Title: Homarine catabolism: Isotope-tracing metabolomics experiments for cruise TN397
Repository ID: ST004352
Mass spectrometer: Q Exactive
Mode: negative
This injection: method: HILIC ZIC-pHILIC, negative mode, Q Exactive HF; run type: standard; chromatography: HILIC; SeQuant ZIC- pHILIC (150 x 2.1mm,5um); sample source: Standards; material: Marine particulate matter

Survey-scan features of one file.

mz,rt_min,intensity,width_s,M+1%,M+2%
86.9955,0.11,6.4e4,6,-,-
98.9657,0.13,4.5e5,14,-,-
62.9842,0.14,6.9e4,16,-,-
124.0870,0.16,1.4e5,14,-,-
63.9914,0.16,1.3e5,9,-,-
61.0270,0.16,9.7e4,20,-,-
118.9172,0.16,4.8e4,6,-,-
91.0209,0.17,3.6e5,98,-,-
199.0734,0.17,7.9e4,9,-,-
215.0095,0.17,6.7e4,13,-,-
201.0890,0.17,6.4e4,7,-,-
147.0304,0.17,4.7e4,5,-,-
61.9981,0.19,1.0e5,21,-,-
117.0910,0.19,9.5e4,31,-,-
183.0669,0.21,8.2e4,9,-,-
158.0715,0.21,7.6e4,34,-,-
188.0935,0.21,7.2e4,6,-,-
122.0714,0.21,7.0e4,8,-,-
201.0779,0.21,7.0e4,12,-,-
155.0353,0.21,6.8e4,8,-,-
191.0569,0.21,5.5e4,9,-,-
146.0462,0.21,5.2e4,4,-,-
139.0615,0.21,4.8e4,9,-,-
211.0735,0.22,5.2e4,4,-,-
84.0443,0.24,7.4e4,36,-,-
143.0704,0.24,4.2e4,16,-,-
238.1276,0.25,4.9e4,27,-,-
114.9350,0.27,8.0e4,9,-,-
188.0573,0.27,6.5e4,27,-,-
311.1687,0.30,4.8e4,11,-,-
273.0765,0.32,5.3e4,17,-,-
147.0304,0.33,5.8e4,4,-,-
248.7666,0.35,8.1e4,10,-,-
473.2819,0.35,5.7e4,6,-,-
93.0276,0.35,4.4e4,8,-,-
239.1399,0.38,7.4e4,84,-,-
61.0268,0.41,8.9e4,24,-,-
191.0932,0.41,7.4e4,36,-,-
210.0784,0.41,5.7e4,32,-,-
222.9698,0.43,6.0e4,23,-,-
115.0291,0.44,8.8e4,10,-,-
225.0891,0.44,8.0e4,34,-,-
134.0587,0.44,7.8e4,4,-,-
119.0353,0.44,7.3e4,12,-,-
146.0463,0.44,7.0e4,21,-,-
156.0559,0.44,6.6e4,24,-,-
169.0512,0.44,6.0e4,12,-,-
196.0625,0.44,5.6e4,10,-,-
80.0243,0.44,4.9e4,16,-,-
93.0195,0.44,4.5e4,8,-,-
61.0359,0.46,1.2e5,28,-,-
61.0369,0.46,5.0e4,8,-,-
122.0714,0.47,8.0e4,24,-,-
201.0778,0.47,7.0e4,14,-,-
114.9349,0.47,6.9e4,18,-,-
121.0590,0.47,5.6e4,34,-,-
199.0734,0.47,5.2e4,10,-,-
130.0401,0.49,5.1e5,8,-,-
154.0613,0.49,5.2e4,15,-,-
134.0462,0.50,4.1e4,8,-,-
63.9913,0.53,5.8e4,12,-,-
119.0434,0.53,4.8e4,5,-,-
112.9845,0.53,4.4e4,8,-,-
115.0026,0.53,4.2e4,8,-,-
61.0271,0.55,8.1e4,9,-,-
140.0456,0.55,6.2e4,15,-,-
203.0934,0.55,5.3e4,15,-,-
227.2017,0.55,4.3e4,20,-,-
228.0888,0.56,6.2e4,24,-,-
117.0447,0.56,5.7e4,30,-,-
93.0192,0.56,4.7e4,8,-,-
156.0559,0.60,7.5e4,18,-,-
94.0400,0.61,1.1e5,6,-,-
93.0276,0.61,7.6e4,5,-,-
68.0242,0.61,6.6e4,17,-,-
149.0824,0.61,6.6e4,8,-,-
83.0433,0.61,6.3e4,18,-,-
112.0506,0.61,5.3e4,18,-,-
151.0505,0.61,4.5e4,11,-,-
148.1124,0.61,4.2e4,6,-,-
144.0559,0.63,1.8e5,11,-,-
177.0776,0.64,2.4e5,9,-,-
173.0825,0.64,1.9e5,10,-,-
198.0782,0.64,1.8e5,15,-,-
155.0355,0.64,6.5e4,22,-,-
239.1064,0.64,6.2e4,43,-,-
147.0303,0.64,5.6e4,8,-,-
116.0343,0.64,5.3e4,6,-,-
108.0386,0.66,8.3e4,9,-,-
96.0444,0.66,4.4e4,18,-,-
214.0807,0.69,1.1e5,17,-,-
61.0267,0.69,7.4e4,6,-,-
170.9962,0.72,6.6e4,64,-,-
61.0271,0.74,9.8e4,17,-,-
222.9698,0.75,4.8e4,27,-,-
61.9982,0.77,1.1e5,25,-,-
336.3277,0.77,7.9e4,13,-,-
108.0192,0.78,2.7e5,5,-,-
76.0028,0.78,1.1e5,12,-,-
191.0932,0.78,8.7e4,6,-,-
73.0157,0.78,8.7e4,37,-,-
83.0433,0.78,7.8e4,11,-,-
93.0276,0.78,6.6e4,8,-,-
227.0303,0.78,5.6e4,8,-,-
112.0506,0.80,8.5e4,10,-,-
122.0713,0.81,7.2e4,9,-,-
187.0732,0.81,5.4e4,6,-,-
228.0887,0.81,5.1e4,9,-,-
193.0726,0.81,5.1e4,7,-,-
146.0544,0.81,4.9e4,7,-,-
91.0389,0.83,6.6e4,48,-,-
147.0555,0.83,4.5e4,5,-,-
248.7661,0.86,8.4e4,14,-,-
211.9118,0.86,6.6e4,11,-,-
105.9825,0.86,4.5e4,18,-,-
249.1775,0.88,7.5e4,24,-,-
249.1834,0.89,5.3e4,9,-,-
227.0228,0.89,4.1e4,5,-,-
228.0697,0.92,6.5e4,47,-,-
214.0801,0.94,8.0e4,16,-,-
101.0597,0.95,1.9e5,22,-,-
311.1691,0.98,5.5e4,7,-,-
215.0095,0.98,4.3e4,16,-,-
188.0573,1.01,4.2e4,5,-,-
213.0889,1.03,6.9e4,11,-,-
176.0571,1.03,5.8e4,5,-,-
179.0570,1.03,5.2e4,6,-,-
99.0553,1.03,5.0e4,15,-,-
103.0291,1.03,4.5e4,12,-,-
114.9351,1.04,7.7e4,24,-,-
200.0574,1.04,4.1e4,5,-,-
221.1546,1.10,6.0e4,85,-,-
147.0304,1.13,5.0e4,10,-,-
214.0798,1.16,8.1e4,31,-,-
114.9348,1.16,5.9e4,5,-,-
311.1690,1.16,4.7e4,14,-,-
61.0039,1.18,7.0e4,9,-,-
129.0548,1.18,6.2e4,32,-,-
160.0702,1.20,4.3e4,6,-,-
239.0673,1.24,1.7e5,6,-,-
114.9349,1.24,5.9e4,11,-,-
61.0368,1.26,7.4e4,12,-,-
227.2016,1.26,4.5e4,7,-,-
227.0093,1.26,4.3e4,12,-,-
99.0440,1.26,4.2e4,7,-,-
84.0201,1.27,1.1e5,6,-,-
215.0093,1.27,5.1e4,11,-,-
239.1129,1.27,5.1e4,78,-,-
129.0296,1.27,4.1e4,10,-,-
199.1700,1.29,1.3e5,10,-,-
103.0389,1.29,4.5e4,9,-,-
96.0556,1.32,5.2e5,16,-,-
108.0192,1.32,5.2e5,4,-,-
65.9974,1.32,5.2e5,4,-,-
175.0618,1.32,4.9e5,4,-,-
69.0082,1.32,4.8e5,4,-,-
90.0086,1.32,4.8e5,7,-,-
177.0775,1.32,4.7e5,4,-,-
134.0714,1.32,4.6e5,4,-,-
84.0192,1.32,4.3e5,4,-,-
111.0189,1.32,4.1e5,4,-,-
112.0505,1.32,4.1e5,4,-,-
186.0780,1.32,4.0e5,17,-,-
172.0621,1.32,3.9e5,4,-,-
162.0666,1.32,3.7e5,6,-,-
121.0397,1.32,3.6e5,4,-,-
113.0346,1.32,3.5e5,4,-,-
98.0349,1.32,3.5e5,4,-,-
162.0777,1.32,3.4e5,6,-,-
146.0715,1.32,3.3e5,7,-,-
148.0620,1.32,3.3e5,4,-,-
123.0666,1.32,3.2e5,4,-,-
125.0346,1.32,3.2e5,4,-,-
189.0777,1.32,3.1e5,4,-,-
173.0826,1.32,3.0e5,7,-,-
161.0825,1.32,3.0e5,5,-,-
160.0621,1.32,3.0e5,4,-,-
161.0461,1.32,2.8e5,4,-,-
94.0399,1.32,2.8e5,4,-,-
202.0731,1.32,2.7e5,4,-,-
140.0456,1.32,2.6e5,4,-,-
104.0243,1.32,2.6e5,4,-,-
135.0554,1.32,2.5e5,4,-,-
184.0623,1.32,2.4e5,4,-,-
165.0775,1.32,2.4e5,4,-,-
174.0778,1.32,2.4e5,4,-,-
127.0503,1.32,2.4e5,5,-,-
137.0459,1.32,2.3e5,5,-,-
94.0287,1.32,2.3e5,14,-,-
117.0198,1.32,2.3e5,6,-,-
198.0782,1.32,2.3e5,7,-,-
138.0301,1.32,2.3e5,5,-,-
151.0617,1.32,2.2e5,4,-,-
115.0502,1.32,2.2e5,6,-,-
139.0504,1.32,2.2e5,6,-,-
190.0730,1.32,2.2e5,6,-,-
146.0351,1.32,2.2e5,6,-,-
85.0396,1.32,2.1e5,4,-,-
200.0938,1.32,2.1e5,4,-,-
158.0464,1.32,2.0e5,6,-,-
187.0620,1.32,2.0e5,5,-,-
152.0458,1.32,2.0e5,5,-,-
164.0822,1.32,1.9e5,4,-,-
120.0193,1.32,1.9e5,4,-,-
137.0347,1.32,1.9e5,4,-,-
213.0890,1.32,1.8e5,5,-,-
93.0196,1.32,1.8e5,6,-,-
146.0463,1.32,1.8e5,4,-,-
204.0886,1.32,1.8e5,4,-,-
188.0573,1.32,1.8e5,5,-,-
135.0302,1.32,1.7e5,6,-,-
173.0462,1.32,1.7e5,17,-,-
80.0242,1.32,1.7e5,12,-,-
112.0394,1.32,1.6e5,6,-,-
164.0459,1.32,1.6e5,6,-,-
193.0725,1.32,1.5e5,6,-,-
72.9919,1.32,1.5e5,5,-,-
122.0714,1.32,1.5e5,6,-,-
201.0778,1.32,1.5e5,8,-,-
110.0237,1.32,1.5e5,5,-,-
101.0346,1.32,1.4e5,6,-,-
149.0825,1.32,1.4e5,6,-,-
133.0590,1.32,1.4e5,6,-,-
191.0932,1.32,1.4e5,4,-,-
119.0354,1.32,1.4e5,5,-,-
176.0572,1.32,1.4e5,4,-,-
203.0934,1.32,1.3e5,5,-,-
95.0603,1.32,1.2e5,6,-,-
164.0571,1.32,1.2e5,5,-,-
178.0615,1.32,1.2e5,4,-,-
93.0447,1.32,1.2e5,4,-,-
179.0569,1.32,1.2e5,4,-,-
185.0827,1.32,1.2e5,8,-,-
143.0355,1.32,1.2e5,6,-,-
147.0304,1.32,1.2e5,5,-,-
187.0731,1.32,1.1e5,14,-,-
99.0552,1.32,1.1e5,5,-,-
199.0733,1.32,1.1e5,8,-,-
125.0711,1.32,1.1e5,16,-,-
201.0890,1.32,1.1e5,9,-,-
192.0886,1.32,1.1e5,5,-,-
229.0844,1.32,1.1e5,7,-,-
112.0141,1.32,9.6e4,13,-,-
239.1062,1.32,8.9e4,62,-,-
227.1049,1.32,8.6e4,18,-,-
137.0711,1.32,8.5e4,17,-,-
176.0824,1.32,8.4e4,16,-,-
215.1048,1.32,8.1e4,15,-,-
243.0999,1.32,8.1e4,13,-,-
211.0734,1.32,8.0e4,26,-,-
170.0466,1.32,7.7e4,18,-,-
128.0343,1.32,7.5e4,16,-,-
100.0029,1.32,7.1e4,19,-,-
169.0513,1.32,6.7e4,20,-,-
115.0139,1.32,6.5e4,7,-,-
158.0352,1.32,6.5e4,14,-,-
183.0671,1.33,8.8e4,12,-,-
171.1383,1.35,2.1e5,8,-,-
61.0360,1.36,9.4e4,45,-,-
248.7664,1.39,8.1e4,9,-,-
134.0543,1.39,4.6e4,6,-,-
155.0355,1.41,7.2e4,16,-,-
66.0085,1.42,4.6e5,15,-,-
126.0299,1.42,5.6e4,8,-,-
93.0276,1.42,5.4e4,11,-,-
137.0539,1.42,4.8e4,11,-,-
73.0157,1.44,7.3e4,11,-,-
147.0304,1.44,7.2e4,9,-,-
473.2825,1.44,6.9e4,12,-,-
134.0589,1.44,6.7e4,49,-,-
105.9824,1.44,6.4e4,7,-,-
96.0444,1.44,4.8e4,10,-,-
239.0598,1.45,8.5e4,12,-,-
142.0401,1.47,7.4e4,46,-,-
196.0624,1.47,6.2e4,17,-,-
154.0613,1.47,5.8e4,9,-,-
199.0734,1.47,5.3e4,5,-,-
96.0192,1.47,4.5e4,6,-,-
61.1151,1.53,2.5e5,25,-,-
249.1776,1.53,5.9e4,14,-,-
228.0697,1.55,4.8e4,15,-,-
136.9475,1.56,6.9e4,30,-,-
61.0103,1.58,5.0e4,5,-,-
61.0021,1.61,2.2e5,12,-,-
134.8937,1.61,2.0e5,20,-,-
61.0273,1.61,1.0e5,28,-,-
109.9409,1.61,9.6e4,43,-,-
114.9352,1.61,8.1e4,14,-,-
256.2364,1.62,1.7e5,48,-,-
149.0088,1.62,1.6e5,7,-,-
213.0737,1.62,8.9e4,12,-,-
121.0590,1.62,7.9e4,28,-,-
171.1019,1.62,7.1e4,12,-,-
202.9596,1.64,3.1e5,5,-,-
249.9702,1.64,2.8e5,26,-,-
174.9853,1.64,1.8e5,4,-,-
517.2853,1.64,1.4e5,11,-,-
166.0398,1.64,1.3e5,8,-,-
213.0890,1.64,1.2e5,11,-,-
183.0671,1.64,1.2e5,9,-,-
61.0268,1.64,1.1e5,13,-,-
226.9976,1.64,6.2e4,11,-,-
158.0716,1.65,1.2e5,13,-,-
156.0560,1.65,9.3e4,18,-,-
199.0734,1.65,8.2e4,7,-,-
238.1277,1.65,7.6e4,44,-,-
228.0888,1.65,7.2e4,22,-,-
200.0574,1.65,6.5e4,5,-,-
124.0137,1.65,5.6e4,26,-,-
136.8907,1.67,6.1e4,31,-,-
61.0359,1.68,1.0e5,18,-,-
142.0401,1.68,8.5e4,10,-,-
210.0783,1.68,7.9e4,38,-,-
122.0349,1.70,3.8e5,8,-,-
171.0670,1.70,3.5e5,19,-,-
116.0244,1.70,2.6e5,8,-,-
107.0369,1.70,1.4e5,11,-,-
117.0447,1.70,9.5e4,23,-,-
126.0299,1.70,6.9e4,6,-,-
119.0604,1.71,1.7e5,12,-,-
158.0465,1.71,1.2e5,4,-,-
169.0513,1.71,8.1e4,6,-,-
134.0588,1.71,8.0e4,37,-,-
105.9824,1.71,7.0e4,8,-,-
248.7662,1.73,1.0e5,7,-,-
249.1773,1.73,6.2e4,8,-,-
93.0276,1.73,5.5e4,6,-,-
147.0838,1.76,2.5e5,8,-,-
78.9177,1.76,6.6e4,13,-,-
199.1699,1.76,5.6e4,20,-,-
82.9598,1.76,5.6e4,25,-,-
106.0968,1.76,5.5e4,8,-,-
91.0389,1.76,5.4e4,12,-,-
214.0807,1.77,9.8e4,20,-,-
171.0114,1.79,2.0e5,6,-,-
71.0127,1.79,6.6e4,28,-,-
128.0344,1.79,4.9e4,8,-,-
61.0270,1.81,9.3e4,8,-,-
147.0304,1.84,7.7e4,17,-,-
125.0711,1.84,5.9e4,7,-,-
116.9334,1.84,5.6e4,7,-,-
96.0444,1.84,5.6e4,16,-,-
225.0077,1.84,5.3e4,11,-,-
103.0291,1.84,5.0e4,11,-,-
110.0713,1.84,4.8e4,13,-,-
108.0322,1.84,4.6e4,9,-,-
114.9348,1.85,6.8e4,5,-,-
122.0349,1.87,4.7e5,11,-,-
213.0888,1.87,1.3e5,7,-,-
230.1047,1.87,7.0e4,17,-,-
193.0727,1.87,6.6e4,6,-,-
137.0711,1.87,6.6e4,13,-,-
112.0142,1.87,5.3e4,21,-,-
203.0931,1.87,5.0e4,5,-,-
152.0822,1.87,4.7e4,10,-,-
147.0555,1.87,4.6e4,7,-,-
135.0443,1.88,1.9e5,6,-,-
110.0236,1.90,8.5e4,8,-,-
114.9351,1.90,7.3e4,6,-,-
61.0052,1.90,5.8e4,7,-,-
108.0444,1.90,5.3e4,11,-,-
149.0825,1.90,5.2e4,14,-,-
93.0334,1.93,3.9e5,154,-,-
213.0892,1.93,8.9e4,6,-,-
84.0273,1.93,8.0e4,21,-,-
101.0345,1.93,5.5e4,7,-,-
66.0085,1.94,3.9e5,23,-,-
83.0433,1.96,6.5e4,7,-,-
143.0354,1.96,5.0e4,9,-,-
117.9277,1.98,7.0e4,30,-,-
221.1546,1.99,4.8e4,5,-,-
136.9475,2.01,6.1e4,29,-,-
138.9402,2.02,4.4e4,14,-,-
61.0174,2.04,4.2e5,5,-,-
248.7661,2.04,6.7e4,9,-,-
154.0865,2.05,1.2e5,35,-,-
61.0271,2.05,1.1e5,24,-,-
76.0028,2.05,1.1e5,17,-,-
151.0392,2.05,1.0e5,5,-,-
141.0006,2.05,7.2e4,34,-,-
170.9962,2.05,7.0e4,34,-,-
152.9966,2.07,2.6e5,5,-,-
214.0808,2.07,1.0e5,22,-,-
154.9935,2.07,9.4e4,4,-,-
95.9750,2.07,8.1e4,109,-,-
249.1780,2.07,6.1e4,4,-,-
68.0242,2.07,6.0e4,19,-,-
126.0299,2.07,4.9e4,15,-,-
157.0512,2.08,5.2e5,8,-,-
159.0669,2.08,4.8e5,5,-,-
175.0618,2.08,3.9e5,5,-,-
149.0461,2.08,3.6e5,5,-,-
172.0622,2.08,3.5e5,5,-,-
93.0083,2.08,3.3e5,13,-,-
135.0667,2.08,3.1e5,5,-,-
162.0666,2.08,3.0e5,5,-,-
148.0620,2.08,2.8e5,4,-,-
161.0825,2.08,2.8e5,5,-,-
133.0398,2.08,2.7e5,5,-,-
144.0559,2.08,2.7e5,6,-,-
